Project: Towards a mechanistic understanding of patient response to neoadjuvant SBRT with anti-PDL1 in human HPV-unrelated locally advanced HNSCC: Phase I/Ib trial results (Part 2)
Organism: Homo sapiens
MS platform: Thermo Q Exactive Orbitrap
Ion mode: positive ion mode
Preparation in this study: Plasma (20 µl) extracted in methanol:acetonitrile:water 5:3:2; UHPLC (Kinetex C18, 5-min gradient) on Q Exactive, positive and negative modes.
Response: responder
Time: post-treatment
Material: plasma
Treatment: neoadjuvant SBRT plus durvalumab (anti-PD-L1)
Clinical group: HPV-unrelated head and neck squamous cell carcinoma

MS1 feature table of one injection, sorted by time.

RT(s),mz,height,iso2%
43,673.849,2.9e5,-
43,246.170,2.8e5,-
43,94.045,2.3e5,-
43,733.834,1.9e5,-
43,689.808,1.8e5,-
43,172.977,1.0e5,-
43,212.143,5.2e5,-
43,142.948,4.5e5,-
43,872.748,3.7e5,-
43,167.013,3.6e5,-
43,316.938,3.6e5,-
43,179.118,3.0e5,-
43,439.043,2.5e5,-
43,111.039,2.3e5,-
43,336.944,2.2e5,-
43,816.821,2.1e5,-
43,191.040,1.8e5,-
43,139.018,1.7e5,-
43,138.906,1.6e5,-
43,227.079,1.4e5,-
43,318.935,1.3e5,-
43,274.953,1.2e5,-
43,84.057,1.2e5,-
43,323.011,1.1e5,-
43,191.017,1.0e5,-
43,140.903,1.0e5,-
43,96.922,9.6e4,-
43,354.955,8.8e4,-
43,826.766,7.7e4,-
43,157.083,7.5e4,-
43,180.086,7.1e4,-
43,102.535,6.1e4,-
43,378.938,5.9e4,-
43,318.969,5.6e4,-
43,735.796,5.3e4,-
43,82.945,5.3e5,-
43,716.699,2.9e5,33
43,756.717,1.7e5,-
43,261.010,1.7e5,-
43,838.802,1.6e5,-
43,367.892,1.0e5,-
43,124.897,6.9e4,-
43,270.958,6.8e4,-
43,749.697,4.9e4,-
43,970.725,4.8e4,-
44,201.984,6.1e4,-
44,140.011,4.5e5,-
44,677.784,2.2e5,-
44,539.868,1.1e5,-
44,314.962,8.4e4,-
44,243.099,7.6e4,-
44,687.863,6.8e4,-
44,747.698,5.6e4,-
44,158.154,5.6e4,-
44,782.804,5.5e4,-
44,819.867,5.5e4,-
44,541.863,4.6e4,-
44,792.887,4.5e4,-
44,712.752,4.9e5,-
44,655.801,1.7e5,-
44,673.813,1.1e5,-
44,167.047,9.3e4,-
44,292.913,5.1e4,-
44,187.126,4.7e4,-
44,300.946,3.7e4,-
44,487.870,7.6e4,-
44,401.994,6.4e4,-
44,375.878,4.9e4,-
44,131.010,4.3e4,-
44,196.091,3.4e4,-
45,318.956,4.3e5,-
45,192.053,2.4e5,-
45,790.870,7.8e4,-
45,75.080,6.6e4,-
45,75.044,6.1e4,-
45,97.076,1.3e5,-
45,657.819,1.2e5,-
45,213.147,8.6e4,-
45,166.026,8.5e4,-
45,148.039,7.1e4,-
45,219.040,6.1e4,-
45,676.839,5.8e4,-
45,342.957,5.7e4,-
45,85.763,3.8e4,-
45,125.071,3.8e4,-
45,195.088,3.2e4,-
45,748.696,1.0e5,-
45,377.377,9.8e4,-
45,760.674,7.3e4,-
45,713.756,7.3e4,-
45,862.722,7.0e4,-
45,444.851,6.5e4,-
45,295.024,5.8e4,-
45,750.694,4.9e4,-
45,85.078,4.9e4,-
45,762.673,4.0e4,-
45,143.070,3.9e4,-
46,844.751,8.0e4,-
46,318.013,4.1e4,-
46,218.978,1.5e5,-
